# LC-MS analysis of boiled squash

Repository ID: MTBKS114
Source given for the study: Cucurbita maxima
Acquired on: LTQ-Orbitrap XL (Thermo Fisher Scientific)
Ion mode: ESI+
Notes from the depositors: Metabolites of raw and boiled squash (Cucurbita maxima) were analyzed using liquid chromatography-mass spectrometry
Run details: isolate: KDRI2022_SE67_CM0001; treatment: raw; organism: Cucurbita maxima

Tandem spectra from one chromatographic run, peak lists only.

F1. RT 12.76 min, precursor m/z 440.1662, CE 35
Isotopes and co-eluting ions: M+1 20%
182.162, 3 / 217.102, 2 / 259.047, 100

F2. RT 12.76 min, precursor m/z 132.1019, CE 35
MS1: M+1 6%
86.021, 100

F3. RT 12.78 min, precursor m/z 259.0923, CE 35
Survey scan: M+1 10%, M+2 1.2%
127.070, 2 / 155.181, 2 / 171.185, 6 / 173.066, 49 / 174.174, 4 / 197.138, 3 / 198.978, 7 / 213.061, 4 / 215.178, 5 / 217.085, 100
218.166, 7 / 241.102, 38 / 242.154, 3

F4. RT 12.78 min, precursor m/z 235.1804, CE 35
86.067, 100 / 87.065, 5

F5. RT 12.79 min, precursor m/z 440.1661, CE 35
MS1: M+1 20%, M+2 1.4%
182.048, 3 / 217.202, 4 / 259.045, 100

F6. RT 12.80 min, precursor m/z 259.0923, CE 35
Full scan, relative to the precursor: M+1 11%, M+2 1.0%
127.104, 2 / 155.200, 2 / 171.169, 5 / 173.096, 52 / 174.125, 4 / 197.057, 2 / 198.979, 8 / 213.005, 4 / 215.157, 5 / 217.109, 100
218.123, 7 / 241.060, 39 / 242.154, 4

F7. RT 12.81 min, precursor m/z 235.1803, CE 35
86.026, 100 / 87.116, 6 / 190.108, 2

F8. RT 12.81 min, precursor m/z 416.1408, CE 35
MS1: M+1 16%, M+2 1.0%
152.091, 5 / 284.134, 100

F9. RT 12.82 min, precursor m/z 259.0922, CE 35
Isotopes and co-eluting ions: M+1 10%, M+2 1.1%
127.144, 2 / 155.164, 2 / 171.175, 4 / 173.054, 48 / 174.143, 5 / 197.047, 3 / 199.068, 7 / 213.043, 4 / 215.160, 5 / 217.080, 100
218.119, 8 / 241.049, 37 / 242.183, 4

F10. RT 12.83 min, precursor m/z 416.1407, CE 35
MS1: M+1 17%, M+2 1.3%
152.047, 5 / 284.086, 100 / 285.117, 8

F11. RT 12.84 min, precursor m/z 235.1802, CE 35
86.070, 100

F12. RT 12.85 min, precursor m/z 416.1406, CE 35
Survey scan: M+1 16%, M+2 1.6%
152.099, 5 / 284.107, 100 / 285.220, 8

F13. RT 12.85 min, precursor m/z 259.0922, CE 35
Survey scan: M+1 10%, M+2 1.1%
127.126, 2 / 171.083, 6 / 173.123, 52 / 174.189, 4 / 197.160, 3 / 199.038, 8 / 213.086, 5 / 215.101, 5 / 217.115, 100 / 218.096, 8
241.025, 39 / 242.084, 5

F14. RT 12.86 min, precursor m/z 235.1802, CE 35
86.043, 100 / 87.108, 5

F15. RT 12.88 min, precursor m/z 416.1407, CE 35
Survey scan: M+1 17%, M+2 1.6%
152.128, 5 / 284.055, 100 / 285.123, 9

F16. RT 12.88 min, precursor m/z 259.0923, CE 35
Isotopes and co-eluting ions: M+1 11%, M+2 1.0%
127.102, 2 / 171.060, 5 / 173.116, 51 / 174.187, 4 / 197.084, 3 / 199.107, 7 / 213.089, 5 / 215.106, 5 / 217.074, 100 / 218.037, 9
241.059, 39 / 242.158, 4

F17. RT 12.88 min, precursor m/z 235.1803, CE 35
86.042, 100 / 87.061, 5

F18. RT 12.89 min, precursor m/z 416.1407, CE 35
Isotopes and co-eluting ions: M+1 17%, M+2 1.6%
152.080, 6 / 153.143, 4 / 284.177, 57 / 285.150, 100

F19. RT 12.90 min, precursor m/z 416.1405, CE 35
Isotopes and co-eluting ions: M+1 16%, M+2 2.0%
152.091, 5 / 284.137, 100 / 285.218, 8

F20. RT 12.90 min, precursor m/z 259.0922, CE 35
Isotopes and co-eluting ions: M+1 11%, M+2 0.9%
155.054, 2 / 171.130, 6 / 173.110, 54 / 174.193, 4 / 197.071, 3 / 199.108, 7 / 213.115, 4 / 215.043, 6 / 217.087, 100 / 218.088, 9
241.034, 42 / 242.150, 4

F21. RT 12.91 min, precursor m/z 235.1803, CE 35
86.068, 100 / 87.044, 5

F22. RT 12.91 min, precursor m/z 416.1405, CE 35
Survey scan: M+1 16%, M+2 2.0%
152.118, 4 / 153.151, 3 / 284.153, 50 / 285.088, 100

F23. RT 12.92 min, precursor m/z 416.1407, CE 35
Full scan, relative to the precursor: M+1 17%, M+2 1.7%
152.112, 5 / 284.090, 100 / 285.199, 9

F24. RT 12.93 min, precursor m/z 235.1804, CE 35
86.079, 100 / 87.089, 5

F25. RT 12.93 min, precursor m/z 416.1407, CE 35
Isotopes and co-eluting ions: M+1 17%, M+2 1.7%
152.151, 4 / 284.103, 100 / 285.138, 11

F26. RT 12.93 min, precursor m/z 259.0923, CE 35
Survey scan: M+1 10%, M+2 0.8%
155.076, 2 / 171.161, 5 / 173.107, 50 / 197.055, 3 / 199.071, 7 / 213.197, 3 / 215.142, 6 / 217.097, 100 / 241.094, 40

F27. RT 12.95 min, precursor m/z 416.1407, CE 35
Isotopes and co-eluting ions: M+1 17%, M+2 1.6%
152.073, 5 / 284.100, 100 / 285.207, 9

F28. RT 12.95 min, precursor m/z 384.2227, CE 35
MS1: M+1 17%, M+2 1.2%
132.033, 100 / 252.930, 3

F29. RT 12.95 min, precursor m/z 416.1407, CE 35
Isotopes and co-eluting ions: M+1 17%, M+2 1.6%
152.084, 4 / 284.127, 100 / 285.117, 11

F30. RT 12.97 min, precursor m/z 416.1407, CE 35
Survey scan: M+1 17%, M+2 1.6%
152.083, 5 / 284.116, 100 / 285.106, 8

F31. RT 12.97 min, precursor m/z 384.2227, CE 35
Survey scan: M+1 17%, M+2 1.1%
132.094, 100

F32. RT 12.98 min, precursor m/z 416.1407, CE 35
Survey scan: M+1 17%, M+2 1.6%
152.078, 5 / 153.135, 3 / 284.129, 48 / 285.066, 100

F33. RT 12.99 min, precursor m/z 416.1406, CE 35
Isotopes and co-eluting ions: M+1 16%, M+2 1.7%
152.096, 5 / 284.079, 100 / 285.089, 8

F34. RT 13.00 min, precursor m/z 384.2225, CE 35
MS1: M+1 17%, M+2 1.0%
132.091, 100 / 253.055, 2

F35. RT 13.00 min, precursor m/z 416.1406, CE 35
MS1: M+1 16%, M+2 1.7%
152.076, 6 / 153.109, 3 / 284.173, 46 / 285.098, 100

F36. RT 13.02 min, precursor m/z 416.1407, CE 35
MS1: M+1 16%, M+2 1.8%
152.047, 5 / 284.042, 100 / 285.051, 10

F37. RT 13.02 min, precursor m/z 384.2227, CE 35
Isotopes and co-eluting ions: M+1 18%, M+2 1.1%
132.084, 100

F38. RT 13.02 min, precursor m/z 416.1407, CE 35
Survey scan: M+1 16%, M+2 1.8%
152.049, 4 / 284.096, 100 / 285.146, 11

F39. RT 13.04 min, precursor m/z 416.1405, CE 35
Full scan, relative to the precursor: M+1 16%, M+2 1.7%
152.090, 5 / 284.123, 100 / 285.114, 10

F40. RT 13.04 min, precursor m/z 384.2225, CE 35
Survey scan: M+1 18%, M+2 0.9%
132.061, 100 / 253.088, 2

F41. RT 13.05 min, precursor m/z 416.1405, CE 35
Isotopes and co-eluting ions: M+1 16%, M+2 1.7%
152.106, 4 / 284.050, 100 / 285.071, 13

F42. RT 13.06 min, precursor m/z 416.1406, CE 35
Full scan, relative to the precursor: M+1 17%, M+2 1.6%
152.175, 5 / 284.093, 100 / 285.145, 8

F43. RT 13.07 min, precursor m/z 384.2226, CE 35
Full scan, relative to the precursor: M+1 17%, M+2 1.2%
132.051, 100 / 252.857, 3

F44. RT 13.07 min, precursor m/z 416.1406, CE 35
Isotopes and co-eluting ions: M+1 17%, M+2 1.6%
152.067, 5 / 284.097, 100 / 285.177, 11

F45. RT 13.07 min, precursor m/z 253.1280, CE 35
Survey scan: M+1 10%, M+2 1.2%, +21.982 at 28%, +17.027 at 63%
85.118, 12 / 101.045, 2 / 127.116, 13 / 145.006, 33 / 157.119, 5 / 162.884, 100 / 168.998, 4 / 193.076, 4 / 194.970, 3 / 199.012, 13
207.182, 6 / 208.980, 7 / 211.112, 4 / 216.275, 5 / 216.918, 24 / 225.005, 4 / 235.037, 13 / 238.088, 3

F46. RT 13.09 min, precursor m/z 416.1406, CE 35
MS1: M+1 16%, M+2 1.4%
152.154, 5 / 284.108, 100 / 285.132, 7

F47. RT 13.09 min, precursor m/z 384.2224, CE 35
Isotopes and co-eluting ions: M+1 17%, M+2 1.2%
132.040, 100

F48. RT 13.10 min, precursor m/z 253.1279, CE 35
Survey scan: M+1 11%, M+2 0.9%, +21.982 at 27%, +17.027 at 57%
84.957, 10 / 90.985, 6 / 127.009, 15 / 136.071, 46 / 137.145, 4 / 144.969, 43 / 157.122, 3 / 162.969, 100 / 169.063, 6 / 199.150, 16
207.252, 2 / 217.109, 19 / 235.114, 5

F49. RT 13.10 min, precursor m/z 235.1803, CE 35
86.061, 100

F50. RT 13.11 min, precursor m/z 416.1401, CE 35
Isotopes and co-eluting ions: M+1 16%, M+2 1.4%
152.074, 5 / 284.140, 100 / 285.110, 8

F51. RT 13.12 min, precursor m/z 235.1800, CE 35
86.079, 100 / 87.042, 5

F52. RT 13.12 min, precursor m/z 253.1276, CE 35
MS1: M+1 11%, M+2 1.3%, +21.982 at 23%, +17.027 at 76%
85.060, 8 / 90.956, 5 / 97.033, 3 / 127.001, 13 / 136.051, 100 / 137.058, 6 / 145.023, 37 / 157.102, 4 / 162.965, 100 / 169.147, 5
199.013, 16 / 207.100, 4 / 211.003, 3 / 217.123, 15 / 235.066, 5

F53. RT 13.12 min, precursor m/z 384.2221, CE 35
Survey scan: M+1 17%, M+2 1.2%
132.152, 100

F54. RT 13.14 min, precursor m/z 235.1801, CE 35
86.073, 100 / 87.091, 4

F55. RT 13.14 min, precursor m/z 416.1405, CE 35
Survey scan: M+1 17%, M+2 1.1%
152.116, 5 / 284.096, 100 / 285.153, 8

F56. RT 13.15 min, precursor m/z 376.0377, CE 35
307.943, 100 / 308.935, 5

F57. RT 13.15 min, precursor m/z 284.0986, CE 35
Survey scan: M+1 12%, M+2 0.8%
152.071, 100

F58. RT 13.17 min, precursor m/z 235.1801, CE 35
86.047, 100 / 87.066, 5

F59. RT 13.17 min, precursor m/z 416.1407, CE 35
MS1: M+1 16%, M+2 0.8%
152.117, 5 / 284.067, 100 / 285.111, 9

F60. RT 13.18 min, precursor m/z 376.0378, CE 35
307.967, 100 / 308.977, 6

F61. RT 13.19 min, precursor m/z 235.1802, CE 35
86.038, 100 / 87.053, 5

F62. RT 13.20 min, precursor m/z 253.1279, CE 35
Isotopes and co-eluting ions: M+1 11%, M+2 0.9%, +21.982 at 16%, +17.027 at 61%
85.052, 9 / 91.114, 10 / 97.041, 3 / 127.092, 13 / 136.049, 6 / 144.979, 45 / 157.065, 6 / 163.094, 100 / 169.084, 9 / 199.007, 25
207.082, 4 / 217.079, 21 / 235.058, 6

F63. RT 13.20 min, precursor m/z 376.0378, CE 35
307.962, 100 / 309.093, 6

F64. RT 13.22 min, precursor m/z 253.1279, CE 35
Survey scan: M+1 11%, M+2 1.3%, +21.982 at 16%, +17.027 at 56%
85.011, 9 / 90.967, 11 / 97.110, 3 / 127.122, 13 / 136.109, 2 / 144.961, 38 / 157.131, 5 / 162.977, 100 / 169.005, 8 / 199.002, 23
216.935, 18 / 234.942, 6

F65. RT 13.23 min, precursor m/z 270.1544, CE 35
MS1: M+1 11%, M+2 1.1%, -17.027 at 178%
252.883, 100

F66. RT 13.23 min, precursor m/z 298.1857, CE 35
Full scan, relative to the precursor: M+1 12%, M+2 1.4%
147.018, 5 / 163.000, 7 / 217.162, 3 / 235.291, 3 / 238.270, 2 / 252.248, 9 / 253.017, 100 / 254.120, 3 / 257.711, 2 / 263.032, 2
279.928, 22 / 280.730, 4 / 289.325, 11

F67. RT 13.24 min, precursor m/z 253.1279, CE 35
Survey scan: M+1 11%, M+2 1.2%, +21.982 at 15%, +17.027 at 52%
85.007, 9 / 91.068, 11 / 97.081, 3 / 127.056, 11 / 144.962, 42 / 157.087, 6 / 162.964, 100 / 168.959, 8 / 198.972, 23 / 217.005, 18
234.976, 6

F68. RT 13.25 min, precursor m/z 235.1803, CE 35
86.031, 100 / 87.044, 6

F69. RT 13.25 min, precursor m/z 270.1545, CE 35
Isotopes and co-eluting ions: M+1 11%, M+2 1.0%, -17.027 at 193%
252.846, 100

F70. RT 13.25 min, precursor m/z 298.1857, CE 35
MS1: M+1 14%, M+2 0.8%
163.042, 4 / 251.143, 3 / 252.920, 100 / 277.145, 16 / 278.318, 3 / 279.136, 7 / 280.248, 7 / 281.195, 3

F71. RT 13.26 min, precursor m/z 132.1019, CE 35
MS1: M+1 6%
86.112, 100

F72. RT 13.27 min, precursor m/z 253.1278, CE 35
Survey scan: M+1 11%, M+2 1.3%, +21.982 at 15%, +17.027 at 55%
85.011, 9 / 91.082, 10 / 127.077, 12 / 144.942, 38 / 157.090, 5 / 162.864, 100 / 168.965, 7 / 199.148, 19 / 217.180, 14 / 235.091, 4

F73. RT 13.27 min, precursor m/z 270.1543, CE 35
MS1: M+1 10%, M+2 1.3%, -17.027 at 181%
252.352, 25 / 253.061, 100

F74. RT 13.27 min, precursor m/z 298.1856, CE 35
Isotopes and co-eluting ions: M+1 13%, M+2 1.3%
162.961, 4 / 251.169, 4 / 252.864, 100 / 262.918, 4 / 271.110, 3 / 277.107, 9 / 278.237, 3 / 279.278, 4 / 280.129, 6 / 281.243, 3
